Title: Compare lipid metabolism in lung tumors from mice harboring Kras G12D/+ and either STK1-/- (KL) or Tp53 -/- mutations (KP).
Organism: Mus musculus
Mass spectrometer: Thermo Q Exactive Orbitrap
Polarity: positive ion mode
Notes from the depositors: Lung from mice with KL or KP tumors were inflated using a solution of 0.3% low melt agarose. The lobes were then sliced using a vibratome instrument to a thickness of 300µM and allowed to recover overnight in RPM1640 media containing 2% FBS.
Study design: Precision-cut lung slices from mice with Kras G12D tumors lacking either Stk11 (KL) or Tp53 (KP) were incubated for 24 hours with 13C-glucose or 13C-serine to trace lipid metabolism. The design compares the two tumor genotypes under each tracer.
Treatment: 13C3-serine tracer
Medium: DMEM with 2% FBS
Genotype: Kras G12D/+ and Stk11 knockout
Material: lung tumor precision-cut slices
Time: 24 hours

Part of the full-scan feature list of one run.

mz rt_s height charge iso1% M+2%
908.757 988 1.5e6 - - -
984.876 988 1.3e6 1 58 -
838.750 988 5.7e5 1 78 -
910.852 989 1.1e6 - - -
1003.835 989 5.4e5 - - -
905.747 989 1.3e6 - - -
913.834 990 2.8e6 - - -
932.810 990 7.3e5 - - -
909.761 990 4.9e5 - - -
954.820 990 2.7e6 1 32 -
922.724 990 1.6e6 - - -
920.718 991 8.4e5 - - -
863.751 991 7.3e5 - - -
928.795 991 5.8e5 - - -
931.806 991 1.1e6 - - -
909.788 991 9.3e5 - - -
798.718 991 7.6e5 - - -
762.734 991 5.1e5 1 57 -
907.755 992 4.3e6 - - -
789.636 992 1.0e6 - - -
919.716 992 1.3e6 - - -
862.750 992 9.6e5 - - -
958.771 992 6.1e5 - - -
903.741 993 5.4e6 1 67 -
684.613 993 3.7e6 1 41 11
912.830 993 3.3e6 - - -
953.756 993 1.5e6 - - -
523.527 993 7.5e5 - - -
565.555 993 7.0e5 - - -
912.765 993 6.7e5 - - -
580.528 993 5.1e5 - - -
923.727 993 5.0e5 - - -
773.662 993 4.3e6 1 59 17
523.472 993 1.7e6 1 41 -
1050.927 993 5.4e5 1 51 -
940.809 994 5.5e5 - - -
1131.314 994 1.9e6 - - -
840.765 994 9.7e5 - - -
923.771 994 8.7e5 - - -
790.639 995 4.9e5 - - -
1471.037 995 4.8e5 1 86 -
670.634 995 7.0e5 1 45 -
836.734 995 6.2e5 - - -
1128.315 996 3.1e6 1 96 101
977.756 996 1.5e6 1 91 39
1132.313 997 1.1e6 1 61 -
980.765 997 1.1e6 1 69 -
635.597 997 7.3e5 - - -
546.524 998 3.0e6 1 39 9
529.497 998 3.0e6 1 46 8
977.818 999 2.4e6 - - -
869.826 999 5.4e5 1 56 -
916.779 1000 6.0e5 1 43 -
976.735 1000 6.0e5 - - -
990.701 1000 1.7e6 1 47 -
900.742 1001 9.9e5 - - -
916.686 1001 1.0e6 - - -
989.698 1002 2.3e6 - - -
925.767 1002 7.8e5 1 36 -
628.623 1002 4.8e5 1 57 -
696.649 1003 1.2e6 - - -
998.779 1003 1.1e6 1 88 30
1010.792 1003 1.1e6 1 68 -
912.799 1003 1.0e6 - - -
930.791 1003 6.9e5 1 57 -
732.722 1003 6.6e5 1 66 -
611.597 1003 5.1e5 - - -
864.694 1003 3.9e6 - - -
975.731 1003 2.3e6 - - -
886.676 1003 9.6e5 - - -
962.780 1003 5.7e5 - - -
882.724 1004 3.3e6 1 22 -
936.776 1004 7.5e5 1 61 -
750.733 1004 5.9e5 1 50 -
856.796 1004 4.9e5 1 78 -
784.644 1004 2.2e6 1 59 20
908.790 1004 8.3e5 - - -
885.672 1005 1.6e6 - - -
638.586 1005 9.3e5 1 51 -
661.614 1005 6.6e5 1 57 -
697.653 1005 5.5e5 - - -
930.754 1005 3.8e6 - - -
841.801 1005 3.4e6 - - -
856.739 1005 3.4e6 1 61 19
710.629 1005 2.4e6 - - -
865.698 1005 1.4e6 - - -
915.777 1005 9.7e5 - - -
682.698 1007 4.8e6 1 40 12
680.691 1007 3.7e6 - - -
842.805 1007 2.2e6 1 29 -
527.480 1007 1.5e6 1 40 -
725.720 1007 7.2e5 - - -
959.745 1007 7.1e5 1 67 -
681.694 1008 3.4e6 - - -
931.757 1008 2.4e6 - - -
956.861 1008 1.7e6 - - -
711.632 1008 1.1e6 - - -
774.733 1008 9.3e5 1 61 -
724.717 1009 1.4e6 - - -
1020.791 1010 2.2e6 1 29 10
915.683 1010 1.5e6 - - -
1023.739 1010 7.1e5 - - -
924.764 1010 1.0e6 - - -
890.839 1011 9.1e5 - - -
726.697 1011 6.6e5 - - -
1019.788 1011 5.2e6 - - -
830.759 1011 2.1e6 1 63 -
648.577 1011 5.6e5 - - -
1024.744 1012 5.1e5 1 39 -
864.766 1012 9.0e5 1 49 -
986.852 1012 6.9e5 - - -
572.540 1012 6.6e5 1 42 -
642.618 1012 5.3e5 - - -
535.508 1012 4.7e5 - - -
883.784 1013 9.7e5 1 53 -
896.717 1013 6.2e5 - - -
731.691 1013 5.4e5 1 51 -
560.539 1013 4.9e5 - - -
939.853 1013 5.2e5 - - -
832.766 1014 4.8e5 1 70 -
931.824 1014 9.5e5 - - -
656.618 1014 6.4e5 1 56 -
881.808 1015 1.4e6 - - -
901.717 1015 1.2e6 - - -
885.731 1015 5.4e5 1 69 -
925.716 1015 1.5e6 1 27 -
934.773 1015 5.3e5 1 48 -
884.757 1016 1.0e6 - - -
938.780 1016 6.1e5 - - -
647.573 1016 1.1e6 - - -
725.693 1017 1.1e6 - - -
898.725 1017 1.1e6 - - -
891.841 1017 1.3e6 - - -
761.648 1017 1.0e6 1 38 -
939.683 1018 1.6e6 1 73 -
960.775 1018 7.9e5 1 74 -
948.763 1018 6.6e5 - - -
879.741 1019 5.3e6 1 60 -
887.828 1019 1.8e6 - - -
885.822 1019 1.3e6 - - -
770.665 1019 7.3e5 1 50 -
889.835 1019 1.6e6 - - -
895.714 1019 9.4e5 - - -
882.811 1019 6.5e5 - - -
883.754 1020 3.0e6 - - -
876.713 1020 2.7e6 - - -
884.820 1020 7.5e5 - - -
893.850 1020 7.0e5 - - -
892.847 1020 6.9e5 - - -
810.660 1020 6.6e5 - - -
760.644 1021 1.9e6 - - -
888.831 1021 1.2e6 - - -
573.487 1021 6.2e5 - - -
907.806 1022 7.3e5 - - -
900.764 1022 9.6e5 1 65 -
723.605 1023 7.4e5 - - -
838.776 1023 5.1e5 - - -
957.858 1023 2.3e6 - - -
891.683 1023 9.7e5 - - -
909.730 1023 8.2e5 1 81 -
687.628 1023 5.0e5 1 59 -
916.807 1023 5.0e5 - - -
719.652 1024 4.4e6 1 32 8
883.813 1024 8.5e5 - - -
824.712 1024 7.5e5 1 57 -
906.781 1024 2.5e6 1 26 -
839.780 1024 2.3e6 1 55 -
722.665 1024 1.7e6 1 49 -
836.769 1024 1.6e6 - - -
815.652 1024 1.3e6 - - -
959.864 1024 7.2e5 - - -
938.849 1024 5.9e5 - - -
510.524 1025 1.1e6 - - -
889.795 1025 9.3e5 - - -
647.503 1025 7.2e5 - - -
1009.900 1025 7.1e5 - - -
887.788 1025 5.6e5 1 44 -
515.479 1025 5.2e5 - - -
511.527 1025 6.3e5 - - -
815.700 1026 5.1e6 1 51 -
706.537 1026 4.9e6 1 28 -
813.684 1026 4.8e6 1 65 -
758.569 1026 3.5e6 1 40 -
760.585 1026 3.0e6 1 57 -
782.569 1026 2.5e6 1 40 -
811.667 1026 2.0e6 - - -
806.569 1026 1.8e6 1 34 -
703.574 1026 1.8e6 - - -
551.503 1026 1.7e6 - - -
577.519 1026 1.5e6 - - -
718.574 1026 1.5e6 1 49 -
575.503 1026 1.4e6 - - -
724.527 1026 1.4e6 - - -
786.600 1026 1.4e6 - - -
810.600 1026 1.3e6 - - -
650.645 1026 1.3e6 - - -
768.553 1026 1.0e6 - - -
599.503 1026 1.0e6 - - -
748.527 1026 9.8e5 - - -
601.519 1026 8.9e5 - - -
